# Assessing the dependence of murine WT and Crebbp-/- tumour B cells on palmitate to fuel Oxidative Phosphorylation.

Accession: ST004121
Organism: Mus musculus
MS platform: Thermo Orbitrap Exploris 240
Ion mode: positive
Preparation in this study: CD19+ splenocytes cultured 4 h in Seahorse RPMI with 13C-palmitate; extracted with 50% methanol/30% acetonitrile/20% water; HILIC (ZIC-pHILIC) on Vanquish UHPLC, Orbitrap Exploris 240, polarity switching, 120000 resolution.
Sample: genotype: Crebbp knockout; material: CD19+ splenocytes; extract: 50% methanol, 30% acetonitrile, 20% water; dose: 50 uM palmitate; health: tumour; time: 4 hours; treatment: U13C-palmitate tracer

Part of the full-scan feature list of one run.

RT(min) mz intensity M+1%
16.06 709.792 8.7e4 -
16.06 209.069 8.3e4 -
16.08 228.196 2.3e5 -
16.10 212.088 2.3e5 -
16.10 461.139 1.9e5 -
16.11 194.085 8.0e5 -
16.13 194.118 1.0e6 -
16.13 621.319 7.4e4 -
16.13 226.937 6.4e4 -
16.15 296.052 9.6e4 -
16.18 362.898 5.9e4 -
16.21 215.094 1.3e5 -
16.21 277.199 6.5e4 -
16.25 194.118 1.1e6 -
16.25 212.098 7.7e5 -
16.25 362.023 5.6e4 -
16.25 180.964 5.5e4 -
16.26 164.930 1.2e5 -
16.28 194.085 9.0e5 -
16.30 512.734 5.4e4 -
16.33 194.118 1.1e6 -
16.33 194.085 9.3e5 -
16.33 212.089 3.5e5 -
16.33 190.107 1.7e5 -
16.33 218.949 8.8e4 -
16.33 120.972 7.7e4 -
16.33 327.008 6.0e4 -
16.33 329.005 5.6e4 -
16.35 212.089 2.7e5 -
16.35 142.948 9.4e4 -
16.35 268.893 8.9e4 -
16.35 186.912 8.3e4 -
16.36 186.944 1.1e5 -
16.36 709.935 8.0e4 -
16.36 710.221 7.9e4 -
16.38 202.922 1.6e5 -
16.45 215.094 1.4e5 -
16.48 621.319 5.4e4 -
16.50 407.192 1.0e5 -
16.50 212.137 6.5e4 -
